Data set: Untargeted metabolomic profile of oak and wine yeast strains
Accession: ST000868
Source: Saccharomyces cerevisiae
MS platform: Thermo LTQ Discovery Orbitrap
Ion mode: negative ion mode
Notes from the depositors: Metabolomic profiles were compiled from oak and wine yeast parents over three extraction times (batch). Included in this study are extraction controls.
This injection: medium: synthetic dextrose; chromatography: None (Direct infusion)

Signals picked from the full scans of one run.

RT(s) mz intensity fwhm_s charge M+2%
2 164.002 6.8e4 6 - -
3 655.515 1.2e5 2 - -
3 679.516 6.1e4 4 - -
4 656.136 4.1e5 5 - -
4 656.020 4.1e5 4 - -
4 656.282 2.2e5 5 - -
4 656.656 9.9e4 2 - -
4 656.638 8.2e4 2 - -
4 656.534 7.1e4 4 - -
4 395.247 4.0e4 3 - -
4 164.013 1.3e5 3 - -
4 164.065 8.7e4 2 - -
4 87.009 3.0e4 3 - -
5 96.960 5.7e6 1 - -
5 655.740 4.3e5 6 - -
5 338.989 1.3e5 3 - -
5 216.919 4.6e4 2 - -
5 656.055 4.0e5 2 - -
5 306.076 1.0e5 11 - -
5 164.029 1.0e5 6 - -
5 259.022 7.5e4 12 - -
5 216.897 5.4e4 2 - -
6 655.458 1.8e5 3 - -
6 115.040 2.5e4 3 - -
6 314.864 1.3e5 4 - -
6 178.963 3.8e4 3 - -
7 352.833 1.3e5 8 - -
7 163.923 1.2e5 3 - -
7 311.168 1.2e5 10 - -
7 73.030 2.8e4 2 - -
7 656.203 5.4e5 2 - -
7 656.562 7.7e4 5 - -
7 72.917 7.6e4 7 - -
7 679.504 6.4e4 4 - -
7 677.496 4.6e4 6 - -
8 72.849 7.0e4 3 - -
8 163.901 6.8e4 4 - -
8 282.252 6.0e4 6 - -
8 655.425 5.4e4 4 - -
8 72.856 5.0e4 3 - -
8 655.719 4.0e5 2 - -
8 216.909 3.8e5 9 - -
8 330.851 2.8e5 6 - -
8 655.574 2.7e5 6 - -
8 91.040 1.2e5 9 - -
8 326.582 9.5e4 3 - -
8 215.033 5.8e4 11 - -
8 72.820 3.1e4 5 - -
9 655.674 4.6e5 1 - -
9 326.575 1.9e5 3 - -
9 98.965 8.7e4 9 - -
9 81.953 4.9e4 7 - -
9 236.056 3.1e4 10 - -
9 468.769 2.9e4 5 - -
9 127.051 2.9e4 3 - -
9 81.641 2.4e4 5 - -
9 655.877 3.0e5 4 - -
9 656.298 2.6e5 4 - -
9 143.035 1.2e5 16 - -
9 504.729 1.0e5 5 - -
9 72.889 5.6e4 14 - -
9 451.329 4.6e4 4 - -
9 450.797 3.3e4 5 - -
10 98.956 5.3e5 9 - -
10 656.477 2.4e5 2 - -
10 655.944 2.2e5 6 - -
10 196.923 2.1e5 6 - -
10 119.035 1.8e5 11 - -
10 234.883 1.1e5 8 - -
10 370.804 1.1e5 6 - -
10 325.184 1.0e5 8 - -
10 199.170 9.8e4 9 - -
10 87.009 9.6e4 18 - -
10 466.773 9.4e4 6 - -
10 171.139 8.6e4 9 - -
10 97.960 8.3e4 9 - -
10 297.153 6.9e4 9 - -
10 164.106 5.4e4 3 - -
10 299.259 5.3e4 12 - -
10 332.847 4.4e4 5 - -
10 180.060 4.3e4 14 - -
10 72.932 4.1e4 3 - -
10 218.905 3.9e4 8 - -
10 506.727 3.7e4 6 - -
10 72.930 3.0e4 2 - -
10 96.960 1.3e7 8 - -
10 232.883 2.9e6 8 - -
10 194.928 2.8e6 7 - -
10 227.202 1.6e6 8 1 -
10 79.958 1.3e6 8 - -
10 255.233 7.0e5 12 1 -
10 368.807 4.8e5 7 - -
10 89.025 4.6e5 13 - -
10 655.954 3.6e5 7 - -
10 281.248 3.5e5 9 - -
10 59.014 2.0e5 12 - -
10 78.959 1.5e5 13 - -
10 253.217 1.4e5 8 - -
10 271.228 1.2e5 5 - -
10 102.056 1.2e5 11 - -
10 131.083 8.9e4 16 - -
10 163.978 8.1e4 5 - -
10 195.927 4.7e4 3 - -
10 339.200 4.1e4 6 - -
11 234.878 1.4e5 8 - -
11 164.047 1.2e5 3 - -
11 72.908 6.2e4 2 - -
11 488.755 5.7e4 5 - -
11 72.918 5.1e4 3 - -
11 72.926 4.5e4 3 - -
11 196.932 4.3e4 7 - -
11 326.524 4.0e4 7 - -
11 130.088 4.0e4 12 - -
11 265.148 3.6e4 9 - -
11 164.115 3.6e4 2 - -
11 72.938 2.9e4 3 - -
11 71.014 2.7e5 15 - -
11 164.072 8.6e4 3 - -
11 164.043 8.4e4 5 - -
11 164.060 8.1e4 3 - -
11 164.056 8.1e4 4 - -
11 164.076 6.4e4 3 - -
11 404.044 4.1e4 3 - -
11 164.123 3.3e4 3 - -
12 656.381 2.1e5 5 - -
12 72.907 5.8e4 8 - -
12 72.928 4.9e4 5 - -
12 72.901 4.8e4 10 - -
12 116.072 4.6e4 10 - -
12 656.037 3.9e5 3 - -
12 164.000 7.3e4 14 - -
12 164.008 7.0e4 5 - -
12 216.919 4.1e4 7 - -
12 194.937 6.1e5 6 - -
12 326.558 2.2e5 12 - -
12 450.902 1.6e5 7 - -
12 224.948 1.5e5 8 - -
12 270.839 1.4e5 9 - -
12 272.056 6.7e4 5 - -
12 281.969 4.2e4 7 - -
12 330.869 3.0e4 2 - -
12 81.639 2.9e4 7 - -
12 72.816 2.7e4 3 - -
13 277.023 6.0e5 6 1 -
13 179.056 5.4e5 15 - -
13 96.970 4.6e5 10 - -
13 145.062 3.3e5 15 - -
13 232.893 2.8e5 9 - -
13 495.042 2.4e5 7 - -
13 655.433 1.7e5 4 - -
13 254.958 1.0e5 8 - -
13 163.913 7.5e4 4 - -
13 163.922 7.0e4 8 - -
13 655.169 6.3e4 3 - -
13 406.763 5.7e4 7 - -
13 131.035 5.6e4 21 - -
13 655.583 3.9e5 4 3 -
13 655.598 3.9e5 2 - -
13 146.046 3.7e5 13 - -
13 655.551 3.2e5 4 - -
13 314.979 2.5e5 12 - -
13 134.916 2.0e5 10 - -
13 655.402 1.4e5 4 - -
13 72.859 7.0e4 5 - -
13 163.890 6.4e4 5 - -
13 72.864 6.3e4 7 - -
13 163.908 6.2e4 3 - -
13 72.847 5.9e4 3 - -
13 163.866 4.7e4 2 - -
13 434.928 4.1e4 4 - -
13 326.109 3.4e4 4 - -
14 277.033 4.2e5 8 1 -
14 655.700 2.9e5 3 - -
14 655.498 1.6e5 6 - -
14 655.368 1.3e5 2 - -
14 206.937 1.1e5 9 - -
14 163.955 1.1e5 6 - -
14 168.991 1.0e5 9 - -
14 163.899 8.4e4 3 - -
14 655.330 7.6e4 2 - -
14 163.930 7.4e4 4 - -
14 163.903 6.9e4 3 - -
14 72.844 6.1e4 3 - -
14 319.925 4.5e4 4 - -
14 655.103 4.3e4 5 - -
14 280.985 4.2e4 10 - -
14 452.899 3.9e4 5 - -
14 655.647 3.1e5 6 - -
14 359.119 2.6e5 9 1 -
14 655.534 1.9e5 6 - -
14 163.918 1.0e5 6 - -
14 194.947 9.3e4 12 - -
14 184.002 8.6e4 7 - -
14 72.853 6.9e4 6 - -
14 163.883 6.1e4 5 - -
14 293.179 5.1e4 5 - -
14 72.845 4.9e4 4 - -
14 163.856 4.2e4 3 - -
14 72.835 4.0e4 5 - -
14 72.842 3.9e4 5 - -
14 229.012 3.2e4 3 - -
14 183.018 2.7e4 3 - -
15 325.125 1.1e5 5 - -
15 174.089 9.6e4 13 - -
15 163.933 7.7e4 5 - -
15 163.989 7.5e4 12 - -
15 72.868 6.6e4 2 - -
15 163.926 6.1e4 7 - -
15 132.030 5.6e4 7 - -
15 72.854 5.5e4 5 - -
15 532.997 3.8e4 4 - -
15 310.011 3.5e4 3 - -
15 655.990 3.0e5 3 - -
15 163.936 9.9e4 6 - -
15 164.044 9.0e4 8 - -
15 163.959 7.2e4 8 - -
15 72.918 5.3e4 8 - -
16 656.138 2.8e5 3 - -
16 656.351 1.8e5 2 - -
16 72.905 7.9e4 1 - -
16 164.079 6.8e4 4 - -
16 270.849 6.3e4 9 - -
16 72.925 6.2e4 7 - -
16 244.893 5.9e4 7 - -
16 232.902 5.8e4 10 - -
16 655.716 3.4e5 2 3 -
16 655.897 2.6e5 5 - -
16 655.612 1.3e5 5 - -
16 163.943 8.6e4 7 - -
16 397.075 7.1e4 6 - -
16 314.988 6.4e4 5 - -
16 72.855 5.2e4 7 - -
16 485.952 4.7e4 10 - -
16 247.063 3.2e4 3 - -
16 334.925 3.0e4 5 - -
16 174.077 3.0e4 4 - -
17 655.814 3.1e5 7 - -
17 156.991 1.1e5 9 - -
17 217.012 9.2e4 8 - -
17 158.970 8.4e4 10 - -
17 72.872 8.3e4 3 - -
17 352.935 6.2e4 9 - -
17 308.795 5.2e4 8 - -
17 450.912 3.6e4 4 - -
17 677.497 2.4e4 4 - -
17 367.105 3.2e5 9 - -
17 656.183 2.9e5 4 - -
17 656.070 2.1e5 6 - -
17 656.471 1.5e5 3 - -
17 656.583 1.0e5 4 - -
17 164.121 5.9e4 5 - -
17 72.943 4.8e4 6 - -
18 655.457 1.4e5 4 - -
18 163.945 4.9e4 2 - -
18 190.882 4.3e4 6 - -
18 357.027 3.5e4 9 - -
18 337.205 2.9e4 6 - -
18 326.549 2.1e5 3 - -
18 656.511 1.6e5 3 - -
18 164.083 1.1e5 4 - -
18 366.109 7.0e4 8 - -
18 83.014 4.6e4 16 - -
18 72.928 4.5e4 5 - -
18 145.098 2.9e4 4 - -
19 59.050 1.2e5 6 - -
19 164.056 9.0e4 6 - -
19 72.908 8.2e4 9 - -
19 164.014 8.2e4 5 - -
19 72.916 6.8e4 2 - -
19 72.936 4.3e4 6 - -
19 236.056 4.1e4 4 - -
19 134.926 2.6e4 4 - -
19 656.249 2.9e5 4 - -
19 164.040 7.9e4 6 - -
19 164.070 6.9e4 5 - -
19 164.101 4.2e4 6 - -
19 72.953 4.1e4 6 - -
19 72.938 2.6e4 8 - -
20 656.153 4.8e5 6 - -
20 164.037 1.1e5 6 - -
20 164.075 6.9e4 8 - -
20 699.773 4.5e4 9 - -
20 72.935 4.1e4 10 - -
20 187.042 4.0e4 4 - -
20 118.051 3.9e4 2 - -
20 261.002 3.6e4 4 - -
20 157.064 1.6e5 14 - -
20 164.085 8.1e4 6 - -
20 272.828 6.8e4 6 - -
20 72.922 6.0e4 8 - -
20 368.108 4.2e4 8 - -
20 232.929 3.5e4 7 - -
20 376.945 2.9e4 4 - -
21 656.422 2.8e5 4 - -
21 656.141 2.3e5 3 - -
21 656.344 2.2e5 3 - -
21 656.767 8.7e4 4 - -
21 72.902 5.6e4 6 - -
21 72.969 2.8e4 3 - -
21 81.641 2.6e4 4 - -
21 656.383 3.5e5 3 - -
21 656.293 3.2e5 4 - -
21 656.689 1.5e5 3 - -
21 656.656 1.4e5 3 - -
21 164.073 8.9e4 2 - -
21 164.117 8.1e4 2 - -
21 164.136 7.3e4 4 - -
21 164.111 6.8e4 8 - -
21 72.930 5.6e4 5 - -
21 72.943 5.3e4 4 - -
21 72.945 4.7e4 4 - -
21 72.950 4.1e4 4 - -
21 72.929 3.6e4 8 - -
21 72.972 1.8e4 5 - -
22 198.905 1.3e5 11 - -
22 164.091 9.3e4 7 - -
22 164.053 8.5e4 7 - -
22 164.061 7.6e4 10 - -
22 164.065 6.6e4 5 - -
22 72.931 5.6e4 5 - -
22 72.912 4.6e4 15 - -
22 72.947 3.5e4 5 - -
22 655.938 3.1e5 5 - -
22 160.949 7.9e4 10 - -
22 272.837 5.0e4 10 - -
23 163.951 6.5e4 3 - -
23 163.930 5.8e4 5 - -
23 326.586 3.6e4 3 - -
23 236.861 2.6e5 10 - -
23 655.666 2.5e5 2 - -
23 159.007 1.3e5 11 - -
23 163.918 7.5e4 4 - -
23 336.817 7.1e4 7 - -
23 154.916 6.4e4 6 - -
23 238.859 6.0e4 9 - -
23 72.842 4.7e4 6 - -
23 195.711 3.4e4 9 - -
23 292.827 3.1e4 3 - -
24 656.059 3.7e5 3 - -
24 655.914 3.3e5 4 - -
24 115.017 1.4e5 11 - -
24 163.989 9.2e4 7 - -
24 173.105 5.1e4 16 - -
24 196.963 4.7e4 13 - -
24 163.904 4.5e4 2 - -
24 655.512 1.4e5 3 - -
24 163.921 8.7e4 3 - -
24 72.874 6.6e4 17 - -
24 72.853 5.7e4 2 - -
24 163.914 5.6e4 7 - -
24 320.843 4.7e4 7 - -
24 163.870 4.2e4 2 - -
24 163.875 3.4e4 3 - -
25 655.488 2.7e5 5 - -
25 655.555 2.0e5 3 3 -
25 163.880 1.1e5 2 - -
25 163.895 7.4e4 5 - -
25 326.537 6.4e4 6 - -
25 72.844 5.6e4 6 - -
25 72.855 5.5e4 4 - -
25 72.854 4.3e4 4 - -
25 171.139 3.7e4 6 - -
25 163.891 3.3e4 2 - -
25 655.989 4.4e5 6 - -
25 163.954 7.1e4 8 - -
25 190.892 3.3e4 2 - -
26 326.556 2.1e5 4 - -
26 656.312 1.6e5 5 - -
26 163.985 8.5e4 7 - -
26 656.405 7.5e4 5 - -
26 163.973 6.6e4 11 - -
26 276.853 2.4e4 5 - -
26 220.887 1.3e5 9 - -
26 72.900 6.8e4 3 - -
26 326.517 5.0e4 3 - -
26 157.124 4.7e4 8 - -
26 163.993 1.2e5 5 - -
26 656.434 7.7e4 2 - -
26 72.924 3.8e4 2 - -
27 655.952 2.7e5 5 3 -
27 163.981 1.2e5 3 - -
27 116.960 7.5e4 11 - -
27 72.917 5.5e4 10 - -
27 164.063 5.1e4 7 - -
27 164.077 4.9e4 8 - -
27 699.754 4.4e4 4 - -
27 138.942 2.9e4 6 - -
28 655.687 4.8e5 3 - -
28 655.532 2.0e5 2 - -
28 655.273 9.8e4 2 - -
28 163.948 8.8e4 20 - -
28 326.581 1.4e5 3 - -
28 326.589 1.1e5 3 - -
28 163.939 1.1e5 3 - -
28 72.862 8.4e4 4 - -
28 163.910 8.2e4 6 - -
28 72.847 7.2e4 4 - -
28 163.902 6.9e4 4 - -
28 326.597 6.7e4 4 - -
28 679.484 5.3e4 7 - -
